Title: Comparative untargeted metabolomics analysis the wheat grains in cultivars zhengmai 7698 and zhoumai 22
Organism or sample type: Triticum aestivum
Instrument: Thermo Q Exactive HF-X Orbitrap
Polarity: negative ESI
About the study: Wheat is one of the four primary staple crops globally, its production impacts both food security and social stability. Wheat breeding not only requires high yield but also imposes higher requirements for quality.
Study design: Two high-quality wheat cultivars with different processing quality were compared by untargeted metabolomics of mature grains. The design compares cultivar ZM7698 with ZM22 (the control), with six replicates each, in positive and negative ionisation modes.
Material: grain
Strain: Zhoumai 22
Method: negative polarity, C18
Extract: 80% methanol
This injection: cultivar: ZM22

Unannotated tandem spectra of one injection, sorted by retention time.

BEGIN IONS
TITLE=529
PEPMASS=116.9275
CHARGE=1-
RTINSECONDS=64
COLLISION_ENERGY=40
116.9282 100
99.9253 37
55.0802 27
100.5969 23
END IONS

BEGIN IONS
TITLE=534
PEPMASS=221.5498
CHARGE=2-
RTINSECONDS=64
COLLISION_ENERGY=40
192.9284 100
174.9194 43
206.0241 35
190.9994 28
202.9153 18
300.9875 17
203.8331 16
103.9193 14
92.9952 13
218.0432 13
113.0017 12
55.2356 12
128.6821 11
61.5191 11
72.4504 11
62.3155 10
END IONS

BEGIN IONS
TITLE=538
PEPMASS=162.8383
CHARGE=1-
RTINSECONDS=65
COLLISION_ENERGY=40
162.8383 100
118.9916 1
93.0332 1
119.0489 1
94.9947 1
END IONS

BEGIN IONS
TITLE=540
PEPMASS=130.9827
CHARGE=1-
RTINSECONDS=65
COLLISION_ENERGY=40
62.4096 100
83.7539 84
65.0451 71
106.1373 71
91.1511 61
END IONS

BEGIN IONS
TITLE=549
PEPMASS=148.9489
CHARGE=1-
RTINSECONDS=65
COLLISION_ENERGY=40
62.3641 100
116.1062 97
51.7889 85
END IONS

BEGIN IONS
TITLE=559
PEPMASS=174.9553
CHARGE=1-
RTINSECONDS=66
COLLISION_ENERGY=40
146.9603 100
118.9652 30
174.9554 16
END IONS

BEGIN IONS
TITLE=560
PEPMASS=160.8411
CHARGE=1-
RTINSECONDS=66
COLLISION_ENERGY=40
132.9799 100
104.9851 32
160.8414 20
88.9902 13
116.9850 11
72.9953 5
END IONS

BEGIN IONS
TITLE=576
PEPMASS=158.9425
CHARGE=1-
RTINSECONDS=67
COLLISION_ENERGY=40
130.9826 100
114.9876 31
102.9876 26
86.9926 21
70.9977 11
END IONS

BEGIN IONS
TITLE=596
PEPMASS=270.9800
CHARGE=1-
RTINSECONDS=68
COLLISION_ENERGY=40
156.9984 100
129.0034 86
270.9796 75
213.7585 51
242.9850 19
226.9897 16
156.9646 11
214.9936 10
130.9842 7
216.9719 7
114.9886 6
188.9754 6
198.9956 5
226.8965 5
158.9800 5
END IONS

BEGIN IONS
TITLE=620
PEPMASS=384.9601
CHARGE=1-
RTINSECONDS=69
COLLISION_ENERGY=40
270.9795 100
156.9984 65
129.0034 39
214.8064 31
226.9925 20
242.9880 17
300.9907 15
214.8433 12
384.9650 10
270.9473 10
214.7735 9
334.9507 9
216.9716 7
214.8695 6
130.9843 5
156.9637 5
END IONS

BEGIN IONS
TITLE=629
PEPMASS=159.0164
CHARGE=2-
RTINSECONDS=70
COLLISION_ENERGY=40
130.9825 100
114.9875 41
102.9875 19
86.9926 18
70.9977 11
END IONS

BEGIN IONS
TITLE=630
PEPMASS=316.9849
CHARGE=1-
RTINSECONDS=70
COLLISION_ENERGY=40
270.9808 100
158.9777 97
156.9985 85
129.0038 73
130.9839 53
300.9703 40
301.0122 27
156.9867 23
226.9928 20
242.9877 19
132.9810 15
154.9837 14
102.9885 13
153.9497 12
70.9418 11
62.9264 10
END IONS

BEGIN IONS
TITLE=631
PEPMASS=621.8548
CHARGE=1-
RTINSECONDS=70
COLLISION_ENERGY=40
301.0106 100
300.9682 84
158.9795 39
556.0746 37
561.1693 34
123.9135 33
87.9587 32
56.9354 30
98.1330 29
118.9685 28
END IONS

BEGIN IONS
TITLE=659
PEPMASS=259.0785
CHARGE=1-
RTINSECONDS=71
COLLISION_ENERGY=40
259.0786 100
231.0834 59
157.9936 39
174.9553 28
145.0973 27
146.9601 22
214.0569 16
139.9828 8
203.0885 7
214.9577 7
211.0571 7
111.9880 6
130.0004 5
118.9654 5
183.0624 5
185.0294 5
229.0684 4
102.9875 4
END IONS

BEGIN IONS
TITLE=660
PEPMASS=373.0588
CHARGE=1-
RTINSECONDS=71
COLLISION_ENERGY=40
158.9777 100
130.9827 61
259.0791 22
174.9553 22
373.0587 18
288.9364 18
231.0834 16
114.9876 14
146.9604 12
102.9876 9
157.9939 7
86.9924 6
214.0594 5
145.0990 4
END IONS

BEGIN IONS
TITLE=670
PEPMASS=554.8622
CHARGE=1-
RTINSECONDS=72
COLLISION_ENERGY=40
158.9778 100
214.0064 80
272.9591 79
130.9826 47
300.9898 25
114.9889 20
214.0325 18
105.0385 7
150.9482 7
403.7001 6
174.9577 6
212.7789 6
102.9883 6
56.9621 5
END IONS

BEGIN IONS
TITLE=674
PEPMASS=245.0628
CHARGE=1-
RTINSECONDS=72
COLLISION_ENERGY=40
160.9747 100
132.9797 84
130.9825 62
158.9776 61
216.9684 18
104.9850 18
102.9875 16
116.9849 15
114.9875 12
88.9901 10
245.0634 8
157.9938 7
214.7570 7
86.9926 7
188.9732 7
72.9953 5
217.0675 5
200.9736 4
END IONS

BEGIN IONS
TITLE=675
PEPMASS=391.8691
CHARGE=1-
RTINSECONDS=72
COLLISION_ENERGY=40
300.9944 100
158.9797 48
263.9192 27
130.9836 27
145.0986 23
224.0367 22
88.9203 18
215.0642 18
138.9196 18
END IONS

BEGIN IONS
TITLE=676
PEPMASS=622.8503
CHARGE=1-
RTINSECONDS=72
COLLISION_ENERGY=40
300.9886 100
118.9301 36
507.0035 35
324.2279 34
244.0346 29
END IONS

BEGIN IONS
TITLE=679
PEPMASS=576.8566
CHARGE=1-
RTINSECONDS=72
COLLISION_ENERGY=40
300.9967 100
363.0814 66
158.9797 50
119.1520 50
535.3153 50
380.4594 48
167.0782 46
96.1158 45
155.9348 44
END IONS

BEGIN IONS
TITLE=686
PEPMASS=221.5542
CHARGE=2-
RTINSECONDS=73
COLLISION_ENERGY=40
194.0415 100
154.0613 35
216.2172 21
178.0484 10
216.1910 9
148.0378 9
192.9770 6
206.0238 5
300.9762 5
301.0096 4
62.3917 4
END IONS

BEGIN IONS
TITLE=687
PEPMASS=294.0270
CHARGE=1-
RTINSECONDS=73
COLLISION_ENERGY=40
216.1952 100
248.0244 80
216.2306 51
204.0326 46
288.1462 31
281.9109 30
79.0929 30
END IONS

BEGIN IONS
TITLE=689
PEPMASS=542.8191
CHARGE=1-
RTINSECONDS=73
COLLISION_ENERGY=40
305.8740 100
422.4946 98
533.3237 97
296.3531 94
533.4196 94
60.9384 89
406.9326 84
END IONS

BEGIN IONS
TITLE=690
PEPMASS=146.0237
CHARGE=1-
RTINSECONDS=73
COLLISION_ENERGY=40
55.7168 100
96.3082 93
62.3530 90
69.9331 85
END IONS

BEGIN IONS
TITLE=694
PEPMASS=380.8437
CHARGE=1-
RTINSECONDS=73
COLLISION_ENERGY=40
128.9585 100
212.9203 6
END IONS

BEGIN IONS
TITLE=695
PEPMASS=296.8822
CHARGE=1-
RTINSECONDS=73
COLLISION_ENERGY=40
128.9585 100
END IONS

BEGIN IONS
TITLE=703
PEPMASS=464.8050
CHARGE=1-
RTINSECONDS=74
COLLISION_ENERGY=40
128.9585 100
212.9205 13
296.8824 5
END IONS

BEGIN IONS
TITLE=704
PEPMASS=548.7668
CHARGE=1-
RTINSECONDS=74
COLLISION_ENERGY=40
128.9585 100
296.8823 25
212.9207 16
END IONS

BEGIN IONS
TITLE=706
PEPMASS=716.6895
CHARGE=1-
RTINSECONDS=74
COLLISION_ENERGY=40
300.9772 100
128.9583 96
296.8850 46
710.7593 38
429.3727 19
269.8712 18
76.9173 16
324.2321 16
128.8394 15
END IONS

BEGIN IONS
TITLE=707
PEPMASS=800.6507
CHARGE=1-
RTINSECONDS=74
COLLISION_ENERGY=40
128.9600 100
300.9986 95
296.8862 65
223.8681 44
602.5512 39
284.3178 39
121.8616 36
317.7649 36
204.9745 34
END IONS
